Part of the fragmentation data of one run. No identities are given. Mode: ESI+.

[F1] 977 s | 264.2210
121.1007 (100.00)
81.0691 (28.69)
93.0722 (21.85)
149.1317 (19.12)
107.0846 (13.85)
95.0837 (13.27)
123.1143 (12.10)
122.1014 (11.41)
109.1024 (10.34)
83.0475 (9.46)
69.0722 (6.54)
205.2261 (5.85)
79.0531 (5.66)
91.0529 (5.17)

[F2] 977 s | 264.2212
121.1004 (100.00)
81.0691 (38.16)
149.1316 (27.34)
93.0723 (25.22)
60.0439 (14.87)
95.0854 (13.85)
205.1932 (12.66)
107.0845 (11.93)
135.1145 (11.10)
83.0497 (8.90)
69.0694 (7.06)
91.0573 (6.79)
122.1051 (6.70)
79.0539 (5.51)

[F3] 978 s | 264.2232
121.1004 (100.00)
81.0683 (26.90)
149.1341 (20.39)
93.0681 (18.64)
95.0876 (12.84)
109.1038 (12.55)
205.1946 (9.23)
122.1046 (9.17)
135.1161 (7.72)
123.1178 (6.63)
60.0438 (6.21)
107.0849 (5.79)
79.0535 (5.61)
67.0533 (5.00)

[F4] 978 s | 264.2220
121.1001 (100.00)
81.0694 (32.18)
93.0701 (21.72)
95.0839 (20.07)
107.0872 (19.37)
149.1337 (18.68)
205.1937 (12.00)
135.1194 (10.51)
60.0446 (8.47)
122.1048 (7.82)
69.0685 (7.37)
109.1007 (7.32)
163.1507 (4.78)
91.0527 (4.13)

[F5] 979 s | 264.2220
121.1007 (100.00)
81.0689 (32.37)
149.1326 (19.58)
93.0702 (16.93)
205.1893 (12.14)
135.1151 (11.10)
95.0855 (10.43)
122.1032 (8.82)
107.0867 (8.20)
60.0435 (8.15)
109.1036 (7.97)
83.0452 (5.12)
123.1160 (4.46)
150.1335 (4.32)

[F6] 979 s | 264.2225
121.1016 (100.00)
81.0701 (33.67)
149.1320 (31.62)
95.0844 (24.10)
93.0692 (18.97)
107.0867 (15.99)
109.0996 (12.23)
135.1160 (10.46)
60.0429 (10.03)
205.1964 (8.83)
122.1037 (8.42)
123.1146 (7.58)
83.0469 (5.75)
77.0384 (3.87)

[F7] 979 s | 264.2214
121.1005 (100.00)
149.1316 (32.20)
81.0686 (29.32)
93.0718 (15.60)
107.0853 (15.05)
122.1013 (10.89)
95.0855 (10.43)
123.1148 (9.92)
109.1014 (9.25)
205.1963 (8.70)
60.0438 (8.33)
135.1151 (8.12)
69.0676 (4.96)
83.0837 (4.25)

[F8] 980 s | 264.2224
121.1005 (100.00)
81.0691 (28.20)
149.1311 (25.34)
93.0703 (24.19)
60.0440 (13.09)
95.0861 (11.89)
107.0836 (11.22)
122.1036 (10.94)
205.1890 (10.57)
109.0999 (10.44)
135.1165 (8.33)
79.0531 (6.46)
163.1450 (5.14)
83.0491 (5.05)

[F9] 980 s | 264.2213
121.0999 (100.00)
149.1313 (27.95)
81.0701 (26.29)
93.0718 (20.70)
109.1020 (13.31)
107.0855 (13.09)
123.1155 (9.63)
95.0839 (8.97)
205.2029 (7.79)
135.1144 (7.48)
69.0694 (7.44)
60.0452 (6.39)
79.0526 (6.39)
122.1034 (5.51)

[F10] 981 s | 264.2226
121.1009 (100.00)
81.0695 (38.09)
149.1333 (25.71)
107.0864 (21.86)
93.0685 (17.25)
109.0978 (16.36)
60.0427 (12.95)
95.0854 (11.69)
205.1895 (10.42)
122.1036 (9.09)
135.1150 (8.78)
69.0692 (8.21)
83.0476 (7.71)
163.1444 (7.45)

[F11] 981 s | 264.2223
121.1002 (100.00)
81.0690 (25.22)
93.0687 (18.64)
149.1310 (17.79)
107.0858 (12.55)
109.0997 (11.02)
95.0821 (10.35)
205.1953 (9.38)
122.1054 (8.83)
150.1367 (6.58)
60.0440 (6.46)
91.0530 (5.73)
135.1156 (5.42)
83.0490 (5.30)

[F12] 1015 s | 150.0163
65.0385 (100.00)
121.0349 (37.35)
93.0324 (29.59)
93.0707 (25.78)
91.0533 (15.87)
66.0408 (10.27)
80.0252 (8.40)
94.0744 (7.28)
105.0649 (6.63)
79.0532 (6.45)
94.0365 (5.88)
77.0389 (5.51)

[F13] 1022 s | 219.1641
121.0646 (100.00)
93.0699 (49.44)
135.1134 (28.69)
107.0844 (18.65)
79.0544 (15.09)
121.0987 (10.81)
119.0920 (10.46)
122.0709 (9.94)
91.0546 (8.81)
109.1025 (8.46)
81.0683 (8.28)
105.0726 (7.50)
97.0645 (7.06)
69.0697 (6.54)

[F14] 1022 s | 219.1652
121.0639 (100.00)
93.0713 (34.13)
107.0837 (24.07)
79.0545 (21.89)
135.1124 (13.71)
105.0688 (11.89)
91.0560 (11.67)
77.0361 (11.38)
81.0769 (10.94)
122.0680 (10.58)
135.0779 (7.73)
145.0955 (6.13)
109.1011 (5.54)
119.0855 (5.40)

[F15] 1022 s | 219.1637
121.0642 (100.00)
93.0693 (37.11)
107.0866 (30.15)
135.1147 (23.34)
79.0526 (22.09)
122.0655 (14.94)
81.0696 (14.40)
97.0626 (12.43)
91.0527 (11.00)
105.0703 (9.84)
69.0320 (9.48)
123.0737 (8.32)
119.0813 (7.96)
161.1283 (7.34)

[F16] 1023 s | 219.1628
121.0644 (100.00)
93.0706 (51.90)
135.1165 (24.56)
79.0529 (24.48)
107.0854 (17.75)
109.0986 (17.41)
135.0826 (16.48)
105.0709 (14.55)
91.0553 (13.04)
77.0379 (10.43)
137.0906 (9.17)
81.0696 (8.24)
69.0335 (7.90)
95.0811 (7.48)

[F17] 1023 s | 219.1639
121.0662 (100.00)
93.0695 (57.37)
105.0704 (26.51)
107.0861 (22.39)
79.0538 (21.52)
81.0681 (14.79)
133.0985 (14.32)
119.0832 (13.64)
91.0532 (13.35)
109.1032 (12.10)
95.0846 (10.66)
94.0748 (10.57)
77.0380 (9.89)
135.0804 (8.94)

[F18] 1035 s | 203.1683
93.0701 (100.00)
121.1005 (85.40)
81.0690 (57.42)
107.0851 (41.92)
95.0850 (34.84)
79.0538 (22.90)
109.1017 (20.63)
149.1316 (17.94)
91.0546 (15.92)
105.0691 (15.15)
67.0528 (12.79)
69.0691 (12.14)
123.1170 (8.17)
135.1179 (7.90)

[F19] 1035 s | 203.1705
93.0702 (100.00)
121.1001 (87.79)
81.0690 (64.65)
107.0848 (42.29)
95.0863 (37.30)
149.1314 (30.27)
79.0537 (28.98)
109.1002 (25.34)
69.0692 (22.71)
91.0546 (15.91)
67.0524 (15.28)
135.1162 (15.11)
105.0696 (14.53)
77.0379 (11.18)

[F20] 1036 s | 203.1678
93.0701 (100.00)
121.1002 (89.75)
81.0686 (68.85)
107.0859 (64.31)
95.0841 (45.04)
149.1319 (42.11)
109.0988 (34.40)
79.0533 (27.51)
91.0552 (25.90)
105.0704 (25.85)
67.0533 (18.76)
69.0695 (17.63)
135.1165 (11.94)
119.0846 (9.57)

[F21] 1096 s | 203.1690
105.0705 (100.00)
119.0851 (50.98)
133.1014 (26.05)
147.1142 (19.12)
93.0649 (16.31)
91.0548 (15.19)
109.1017 (14.99)
81.0709 (14.81)
79.0528 (14.25)
131.0866 (13.78)
67.0531 (11.71)
95.0850 (10.97)
107.0862 (9.84)
161.1312 (9.19)

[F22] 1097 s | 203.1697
105.0693 (100.00)
119.0856 (44.17)
147.1156 (34.72)
81.0704 (20.72)
93.0709 (19.15)
95.0831 (17.98)
121.0983 (17.13)
67.0548 (14.93)
133.1031 (14.78)
161.1304 (14.54)
109.0986 (13.21)
91.0561 (11.65)
77.0367 (11.18)
79.0555 (10.08)

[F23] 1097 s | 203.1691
105.0693 (100.00)
119.0853 (42.65)
133.0988 (30.44)
147.1157 (26.17)
81.0694 (26.05)
95.0868 (18.02)
109.1004 (13.96)
107.0842 (13.05)
93.0700 (12.50)
91.0547 (11.89)
79.0532 (11.77)
67.0562 (10.36)
145.0990 (9.99)
159.1145 (9.62)

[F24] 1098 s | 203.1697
105.0715 (100.00)
119.0853 (54.10)
147.1169 (28.10)
133.0999 (24.96)
91.0528 (21.00)
93.0707 (20.20)
81.0695 (19.95)
67.0527 (17.14)
95.0880 (17.02)
145.0979 (17.02)
109.1007 (13.37)
106.0733 (12.59)
107.0857 (12.38)
131.0853 (11.87)

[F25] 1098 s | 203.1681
105.0695 (100.00)
119.0848 (45.41)
81.0693 (26.56)
147.1159 (20.17)
133.1001 (18.95)
93.0676 (16.89)
95.0867 (13.18)
91.0564 (13.10)
106.0729 (12.67)
145.1018 (11.25)
67.0524 (10.77)
109.1016 (8.76)
79.0529 (7.78)
161.1332 (7.65)

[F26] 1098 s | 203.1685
105.0702 (100.00)
119.0853 (36.72)
147.1155 (25.46)
81.0711 (19.43)
91.0534 (17.58)
133.0994 (16.85)
93.0712 (15.64)
95.0856 (13.10)
67.0543 (9.56)
145.1003 (9.31)
107.0858 (9.14)
109.1029 (8.45)
69.0689 (8.23)
161.1314 (7.93)

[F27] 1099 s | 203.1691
105.0688 (100.00)
119.0847 (44.60)
147.1167 (25.27)
81.0692 (22.99)
133.1001 (22.42)
95.0854 (21.35)
91.0556 (17.14)
93.0687 (16.22)
109.1020 (14.29)
107.0845 (12.05)
79.0539 (10.80)
67.0534 (9.69)
121.1001 (9.47)
161.1319 (8.44)

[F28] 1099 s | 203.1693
105.0696 (100.00)
119.0847 (42.11)
147.1140 (32.37)
91.0555 (24.50)
133.0971 (22.88)
95.0846 (22.38)
81.0703 (18.40)
93.0707 (17.41)
145.1006 (14.61)
161.1301 (13.38)
107.0834 (13.23)
131.0839 (12.55)
67.0546 (10.77)
69.0689 (9.84)

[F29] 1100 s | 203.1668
105.0700 (100.00)
119.0867 (25.32)
93.0689 (20.78)
91.0545 (19.71)
95.0851 (19.58)
81.0683 (19.35)
147.1198 (17.97)
133.1016 (14.76)
109.0975 (10.59)
79.0535 (10.50)
69.0688 (8.44)
107.0863 (8.25)
106.0723 (7.61)
77.0367 (7.29)

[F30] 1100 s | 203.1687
105.0696 (100.00)
119.0854 (51.86)
147.1169 (29.59)
133.0996 (24.34)
95.0855 (18.23)
81.0707 (16.38)
107.0860 (12.60)
91.0537 (12.38)
69.0699 (12.23)
109.1022 (11.74)
93.0701 (11.25)
121.0994 (11.19)
79.0526 (8.98)
145.1009 (8.00)

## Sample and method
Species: Eremophila latrobei
Instrument: micrOTOF-Q II
Material: leaf extract
Phylogenetic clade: h10
Setting: eremean
Title: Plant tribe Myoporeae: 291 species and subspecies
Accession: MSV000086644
